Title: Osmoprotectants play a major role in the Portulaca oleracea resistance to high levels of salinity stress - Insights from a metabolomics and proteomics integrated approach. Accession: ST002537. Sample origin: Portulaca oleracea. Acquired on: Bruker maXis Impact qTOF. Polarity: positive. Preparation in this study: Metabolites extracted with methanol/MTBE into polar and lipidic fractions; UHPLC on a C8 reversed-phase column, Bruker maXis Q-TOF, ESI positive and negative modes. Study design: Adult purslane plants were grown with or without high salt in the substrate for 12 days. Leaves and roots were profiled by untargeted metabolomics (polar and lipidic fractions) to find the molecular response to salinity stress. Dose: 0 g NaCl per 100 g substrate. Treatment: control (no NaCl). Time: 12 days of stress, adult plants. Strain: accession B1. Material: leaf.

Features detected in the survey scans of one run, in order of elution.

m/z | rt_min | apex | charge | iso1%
797.582 | 12.74 | 1.1e3 | - | -
893.556 | 12.74 | 8.7e2 | - | -
719.857 | 12.75 | 8.9e2 | - | -
424.897 | 12.75 | 8.4e2 | - | -
388.255 | 12.78 | 1.2e3 | - | -
836.275 | 12.78 | 1.0e3 | - | -
868.124 | 12.79 | 9.3e2 | - | -
299.260 | 12.80 | 9.8e2 | - | -
720.192 | 12.80 | 9.3e2 | - | -
533.531 | 12.80 | 8.7e2 | - | -
438.380 | 12.82 | 8.2e2 | - | -
327.080 | 12.82 | 8.2e2 | - | -
470.334 | 12.86 | 1.0e3 | - | -
720.527 | 12.87 | 1.0e3 | - | -
810.083 | 12.87 | 8.2e2 | - | -
797.580 | 12.88 | 1.2e3 | - | -
409.383 | 12.89 | 1.0e3 | - | -
308.193 | 12.89 | 8.4e2 | - | -
623.033 | 12.90 | 9.5e2 | - | -
855.957 | 12.90 | 8.6e2 | - | -
700.844 | 12.91 | 1.0e3 | - | -
739.204 | 12.91 | 9.9e2 | 3 | 102
777.898 | 12.92 | 9.0e2 | 3 | 105
765.619 | 12.93 | 1.0e3 | - | -
433.333 | 12.93 | 9.9e2 | - | -
550.629 | 12.93 | 9.3e2 | - | -
797.914 | 12.93 | 9.2e2 | - | -
430.915 | 12.93 | 8.3e2 | - | -
367.113 | 12.94 | 1.0e3 | - | -
997.802 | 12.94 | 9.5e2 | - | -
836.610 | 12.94 | 9.2e2 | - | -
983.707 | 12.95 | 8.9e2 | - | -
681.638 | 12.96 | 1.1e3 | - | -
1042.251 | 12.96 | 8.2e2 | - | -
855.625 | 12.97 | 1.1e3 | - | -
751.537 | 12.97 | 8.1e2 | - | -
775.628 | 12.98 | 1.4e3 | - | -
838.601 | 12.98 | 1.2e3 | - | -
787.600 | 12.98 | 8.9e2 | - | -
925.665 | 13.00 | 9.5e2 | 2 | 116
361.029 | 13.00 | 8.6e2 | - | -
484.510 | 13.00 | 8.4e2 | - | -
290.184 | 13.00 | 8.4e2 | - | -
549.407 | 13.01 | 9.2e2 | - | -
701.179 | 13.01 | 8.2e2 | - | -
749.624 | 13.02 | 2.0e3 | - | -
780.559 | 13.02 | 1.1e3 | - | -
897.145 | 13.03 | 9.8e2 | - | -
438.380 | 13.03 | 8.5e2 | - | -
699.606 | 13.03 | 8.2e2 | - | -
812.555 | 13.04 | 1.1e3 | - | -
664.467 | 13.04 | 9.6e2 | - | -
722.517 | 13.04 | 9.4e2 | - | -
713.567 | 13.04 | 8.8e2 | - | -
693.497 | 13.04 | 8.1e2 | - | -
397.271 | 13.04 | 1.3e3 | - | -
955.188 | 13.04 | 1.1e3 | - | -
803.576 | 13.04 | 8.2e2 | - | -
680.636 | 13.05 | 1.5e3 | - | -
985.764 | 13.05 | 1.2e3 | - | -
930.850 | 13.05 | 9.9e2 | - | -
720.191 | 13.05 | 9.2e2 | - | -
367.114 | 13.05 | 8.4e2 | - | -
482.407 | 13.06 | 1.3e3 | - | -
984.207 | 13.06 | 9.3e2 | - | -
299.259 | 13.06 | 8.1e2 | - | -
809.580 | 13.07 | 9.7e2 | - | -
430.915 | 13.07 | 9.4e2 | - | -
433.333 | 13.07 | 9.2e2 | - | -
982.815 | 13.08 | 9.7e2 | - | -
461.364 | 13.09 | 1.2e3 | - | -
816.929 | 13.09 | 1.4e3 | - | -
1013.773 | 13.09 | 8.8e2 | - | -
855.624 | 13.09 | 8.4e2 | - | -
700.511 | 13.10 | 9.4e2 | 3 | 84
1042.248 | 13.10 | 8.7e2 | 2 | 79
616.568 | 13.12 | 1.3e3 | - | -
816.593 | 13.12 | 1.0e3 | - | -
1012.724 | 13.12 | 8.0e2 | - | -
489.807 | 13.13 | 1.4e3 | - | -
797.580 | 13.13 | 1.1e3 | - | -
739.539 | 13.13 | 9.5e2 | - | -
509.850 | 13.13 | 8.9e2 | - | -
522.598 | 13.13 | 8.8e2 | - | -
315.156 | 13.14 | 1.0e3 | - | -
361.028 | 13.14 | 9.2e2 | - | -
383.368 | 13.14 | 1.8e3 | - | -
1001.738 | 13.14 | 1.0e3 | - | -
384.372 | 13.14 | 8.6e2 | - | -
438.378 | 13.14 | 8.1e2 | - | -
781.062 | 13.15 | 1.1e3 | - | -
458.262 | 13.15 | 9.5e2 | - | -
720.192 | 13.15 | 8.6e2 | - | -
507.515 | 13.16 | 1.3e3 | - | -
998.804 | 13.16 | 1.0e3 | - | -
758.553 | 13.16 | 9.4e2 | - | -
925.664 | 13.16 | 9.1e2 | - | -
954.685 | 13.16 | 8.6e2 | - | -
1013.228 | 13.16 | 8.0e2 | - | -
752.038 | 13.17 | 1.0e3 | - | -
367.115 | 13.17 | 8.4e2 | - | -
369.353 | 13.17 | 8.1e2 | - | -
986.767 | 13.17 | 8.1e2 | - | -
685.591 | 13.18 | 1.8e3 | 1 | 47
388.255 | 13.18 | 9.6e2 | - | -
368.426 | 13.18 | 8.6e2 | - | -
681.495 | 13.19 | 1.3e3 | - | -
839.103 | 13.19 | 1.2e3 | - | -
758.886 | 13.19 | 1.1e3 | - | -
377.325 | 13.19 | 8.4e2 | - | -
951.777 | 13.20 | 8.4e2 | - | -
977.797 | 13.21 | 9.1e2 | - | -
700.510 | 13.21 | 8.3e2 | - | -
722.517 | 13.22 | 8.6e2 | - | -
325.202 | 13.23 | 9.2e2 | - | -
713.566 | 13.23 | 8.5e2 | - | -
360.324 | 13.23 | 8.1e2 | - | -
486.310 | 13.24 | 8.6e2 | - | -
810.081 | 13.24 | 8.0e2 | - | -
1059.817 | 13.25 | 1.0e3 | - | -
452.396 | 13.27 | 1.0e3 | - | -
1043.844 | 13.28 | 1.1e3 | - | -
700.846 | 13.29 | 1.1e3 | - | -
290.183 | 13.29 | 1.0e3 | - | -
981.812 | 13.29 | 2.0e3 | - | -
299.259 | 13.29 | 1.3e3 | - | -
356.910 | 13.29 | 1.3e3 | - | -
867.727 | 13.29 | 1.1e3 | - | -
797.582 | 13.30 | 1.2e3 | - | -
300.897 | 13.30 | 1.0e3 | - | -
874.970 | 13.30 | 8.4e2 | - | -
363.312 | 13.30 | 8.0e2 | - | -
1039.892 | 13.31 | 9.4e2 | - | -
505.855 | 13.31 | 8.8e2 | - | -
507.515 | 13.31 | 8.6e2 | - | -
778.234 | 13.32 | 1.2e3 | - | -
681.163 | 13.32 | 9.6e2 | - | -
384.375 | 13.32 | 8.2e2 | - | -
866.726 | 13.33 | 1.7e3 | - | -
1014.781 | 13.33 | 9.5e2 | - | -
720.192 | 13.34 | 1.0e3 | - | -
623.456 | 13.34 | 8.5e2 | - | -
533.529 | 13.34 | 8.5e2 | - | -
787.583 | 13.35 | 1.1e3 | - | -
1013.778 | 13.36 | 9.6e2 | - | -
1013.231 | 13.36 | 9.0e2 | - | -
1042.251 | 13.36 | 8.9e2 | - | -
371.103 | 13.36 | 8.5e2 | - | -
1001.740 | 13.37 | 9.4e2 | - | -
702.569 | 13.38 | 1.4e3 | - | -
509.851 | 13.38 | 9.4e2 | - | -
894.318 | 13.39 | 1.1e3 | - | -
926.165 | 13.39 | 1.2e3 | - | -
1038.887 | 13.39 | 1.1e3 | - | -
855.958 | 13.39 | 1.0e3 | - | -
720.526 | 13.39 | 9.1e2 | - | -
430.914 | 13.41 | 9.0e2 | - | -
378.900 | 13.43 | 1.1e3 | - | -
438.380 | 13.43 | 9.0e2 | - | -
369.353 | 13.43 | 8.4e2 | - | -
397.273 | 13.44 | 9.4e2 | - | -
955.187 | 13.44 | 1.3e3 | - | -
1013.773 | 13.44 | 8.6e2 | 1 | 76
550.629 | 13.44 | 8.2e2 | - | -
797.581 | 13.45 | 8.5e2 | - | -
994.852 | 13.46 | 1.2e3 | - | -
533.529 | 13.46 | 9.6e2 | - | -
1041.747 | 13.46 | 8.9e2 | - | -
642.803 | 13.46 | 8.7e2 | - | -
897.143 | 13.47 | 9.4e2 | - | -
388.255 | 13.48 | 1.5e3 | - | -
489.807 | 13.48 | 1.3e3 | - | -
716.584 | 13.48 | 1.2e3 | - | -
433.332 | 13.49 | 8.6e2 | - | -
360.324 | 13.49 | 8.0e2 | - | -
1012.728 | 13.50 | 9.7e2 | - | -
327.079 | 13.50 | 9.7e2 | - | -
479.519 | 13.50 | 9.6e2 | - | -
777.899 | 13.50 | 8.4e2 | 3 | 86
780.559 | 13.51 | 1.2e3 | - | -
739.540 | 13.51 | 9.6e2 | - | -
752.040 | 13.51 | 8.7e2 | - | -
874.971 | 13.52 | 8.4e2 | - | -
575.506 | 13.53 | 1.2e3 | - | -
1013.230 | 13.53 | 1.0e3 | - | -
810.082 | 13.53 | 8.0e2 | - | -
304.897 | 13.54 | 1.3e3 | - | -
486.308 | 13.54 | 9.8e2 | - | -
521.529 | 13.54 | 8.4e2 | - | -
468.392 | 13.54 | 9.1e2 | - | -
925.664 | 13.55 | 9.9e2 | 2 | 105
778.568 | 13.56 | 8.2e2 | - | -
695.655 | 13.57 | 9.1e2 | - | -
838.601 | 13.57 | 9.0e2 | - | -
722.517 | 13.59 | 1.1e3 | - | -
809.580 | 13.59 | 1.0e3 | - | -
661.816 | 13.59 | 8.6e2 | - | -
758.223 | 13.59 | 9.8e2 | - | -
751.539 | 13.59 | 9.2e2 | - | -
895.751 | 13.62 | 1.6e3 | - | -
